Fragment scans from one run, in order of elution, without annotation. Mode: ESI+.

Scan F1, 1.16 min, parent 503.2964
{"peak_list": [[362.192, 100], [485.152, 98], [361.215, 12], [442.168, 9], [270.288, 5], [288.174, 4], [460.119, 3], [331.344, 2]]}

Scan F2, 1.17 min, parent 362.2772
{"peak_list": [[269.181, 100], [203.101, 79], [270.168, 64], [204.097, 34], [171.039, 31], [131.004, 31], [119.008, 29], [157.008, 26], [116.952, 22], [128.969, 22], [287.151, 22], [132.991, 21], [185.057, 21], [104.985, 20]]}

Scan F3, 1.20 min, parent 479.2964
{"peak_list": [[461.132, 100], [338.213, 70], [337.263, 10], [418.146, 6], [264.257, 2]]}

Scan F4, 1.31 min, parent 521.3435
{"peak_list": [[503.272, 100], [183.950, 75], [184.946, 20]]}

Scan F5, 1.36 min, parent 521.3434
{"peak_list": [[503.283, 100], [183.982, 61], [184.986, 17], [502.342, 3]]}

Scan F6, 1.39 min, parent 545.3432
{"peak_list": [[527.292, 100], [183.990, 56], [184.989, 13], [526.316, 7]]}

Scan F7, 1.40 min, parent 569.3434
{"peak_list": [[551.316, 100], [183.988, 57], [550.289, 14], [184.989, 10]]}

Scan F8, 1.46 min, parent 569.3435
{"peak_list": [[551.295, 100], [183.991, 59], [184.977, 12], [550.379, 4]]}

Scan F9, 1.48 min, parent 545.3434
{"peak_list": [[527.289, 100], [183.993, 65], [184.975, 15]]}

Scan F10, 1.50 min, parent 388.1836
{"peak_list": [[104.952, 100], [105.966, 59], [282.067, 32], [126.893, 19], [280.994, 19], [264.031, 14], [266.101, 10], [262.888, 10], [118.969, 10], [127.978, 10], [265.120, 9], [144.895, 6], [97.056, 6], [120.061, 6]]}

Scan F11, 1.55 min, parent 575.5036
{"peak_list": [[319.213, 100], [313.325, 91], [263.143, 41], [245.269, 30], [265.248, 29], [501.519, 27], [339.324, 24], [175.132, 22], [237.203, 22], [239.160, 21], [149.161, 19], [135.025, 19], [163.192, 16], [301.272, 12]]}

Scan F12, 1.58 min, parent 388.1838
{"peak_list": [[104.965, 100], [106.046, 62], [282.001, 28], [263.974, 21], [127.008, 20], [280.938, 18], [96.926, 11], [120.004, 9], [128.029, 8], [370.339, 8], [371.188, 8], [119.103, 8], [266.073, 7], [265.060, 6]]}

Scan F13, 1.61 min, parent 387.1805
{"peak_list": [[104.949, 100], [280.974, 29], [126.907, 19], [262.892, 15], [265.019, 10], [118.989, 9], [369.274, 6], [144.934, 5], [97.014, 4], [233.027, 4], [245.047, 4], [137.086, 3], [109.030, 3], [331.161, 3]]}

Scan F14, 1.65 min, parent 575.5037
{"peak_list": [[319.193, 100], [313.248, 83], [263.177, 51], [245.162, 35], [237.170, 32], [339.339, 29], [265.248, 27], [149.122, 26], [163.078, 26], [239.128, 23], [501.607, 22], [177.125, 16], [135.035, 15], [175.158, 15]]}

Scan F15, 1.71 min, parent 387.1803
{"peak_list": [[104.944, 100], [281.082, 31], [262.939, 16], [126.926, 15], [119.055, 9], [265.039, 8], [144.992, 7], [369.168, 6], [331.103, 4], [233.048, 4], [244.924, 4], [96.974, 4], [137.105, 3], [109.017, 3]]}

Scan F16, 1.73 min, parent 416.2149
{"peak_list": [[118.979, 100], [119.972, 60], [296.009, 16], [294.980, 9], [126.940, 8], [132.936, 6], [327.865, 4], [134.042, 4], [278.029, 4], [276.977, 3], [398.244, 3], [128.015, 3], [280.132, 3], [151.027, 2]]}

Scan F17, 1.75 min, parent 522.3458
{"peak_list": [[504.292, 100], [183.979, 47], [184.977, 22], [185.985, 13], [461.212, 3], [502.263, 2]]}

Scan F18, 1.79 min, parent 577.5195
{"peak_list": [[265.171, 100], [239.055, 34], [313.219, 31], [247.256, 31], [321.205, 18], [503.424, 13], [135.071, 12], [560.412, 11], [149.138, 10], [163.073, 8], [165.113, 8], [221.119, 7], [559.657, 7], [151.128, 6]]}

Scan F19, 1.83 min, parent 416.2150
{"peak_list": [[119.005, 100], [119.968, 59], [295.984, 14], [295.009, 10], [126.987, 9], [132.962, 7], [277.992, 5], [134.024, 4], [276.984, 3], [117.056, 3], [398.213, 3], [328.003, 3], [128.019, 3]]}

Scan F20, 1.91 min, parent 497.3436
{"peak_list": [[479.304, 100], [183.988, 33], [184.986, 10]]}

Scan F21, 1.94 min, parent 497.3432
{"peak_list": [[479.294, 100], [183.973, 31], [184.987, 10]]}

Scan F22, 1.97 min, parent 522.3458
{"peak_list": [[504.321, 100], [183.981, 52], [184.992, 20], [185.996, 16], [502.278, 3], [461.176, 2], [503.376, 2]]}

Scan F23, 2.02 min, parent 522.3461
{"peak_list": [[504.295, 100], [183.962, 51], [184.972, 22], [185.999, 14], [502.368, 4], [461.150, 2], [503.369, 2]]}

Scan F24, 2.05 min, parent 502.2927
{"peak_list": [[484.121, 100], [361.171, 96], [443.222, 19], [441.240, 17], [459.199, 9], [287.114, 7], [269.204, 5], [485.196, 3]]}

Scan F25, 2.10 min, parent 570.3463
{"peak_list": [[552.296, 100], [183.976, 48], [185.012, 19], [509.202, 12], [185.989, 10], [551.614, 3], [553.398, 3], [550.338, 3]]}

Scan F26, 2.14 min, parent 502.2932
{"peak_list": [[484.141, 100], [361.211, 95], [441.167, 21], [443.249, 19], [459.165, 11], [269.288, 5], [287.074, 5], [485.077, 3]]}

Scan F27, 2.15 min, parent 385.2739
{"peak_list": [[130.973, 100], [145.068, 76], [128.995, 63], [119.107, 61], [156.998, 59], [105.055, 58], [143.070, 57], [159.001, 57], [132.945, 56], [169.001, 55], [171.082, 53], [173.145, 52], [116.950, 51], [183.097, 50]]}

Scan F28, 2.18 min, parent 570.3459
{"peak_list": [[552.296, 100], [183.999, 42], [184.979, 13], [509.279, 10], [185.980, 9], [553.131, 3], [550.382, 2]]}

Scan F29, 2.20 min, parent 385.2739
{"peak_list": [[131.065, 100], [144.995, 92], [171.114, 78], [118.998, 75], [159.090, 75], [116.921, 73], [157.090, 71], [185.085, 67], [90.994, 67], [129.052, 64], [133.048, 63], [142.967, 63], [173.185, 62], [169.085, 61]]}

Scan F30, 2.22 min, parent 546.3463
{"peak_list": [[528.295, 100], [183.982, 52], [185.004, 18], [185.975, 11], [485.205, 10], [529.215, 5], [526.333, 4]]}

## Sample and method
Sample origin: Mus musculus
Instrument: LTQ-FT Thermo Scientific
Study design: Lipid droplets were isolated from hepatocytes of mice that were fed normal chow, fasted, or fed a high-fat diet. Lipidomic profiles of triacylglycerols and phospholipids were compared to see how nutritional stress changes the lipid droplet lipidome.
Method: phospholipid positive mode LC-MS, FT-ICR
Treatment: fasted, normal chow diet
Material: hepatocyte lipid droplets
Genotype: wild type
Title: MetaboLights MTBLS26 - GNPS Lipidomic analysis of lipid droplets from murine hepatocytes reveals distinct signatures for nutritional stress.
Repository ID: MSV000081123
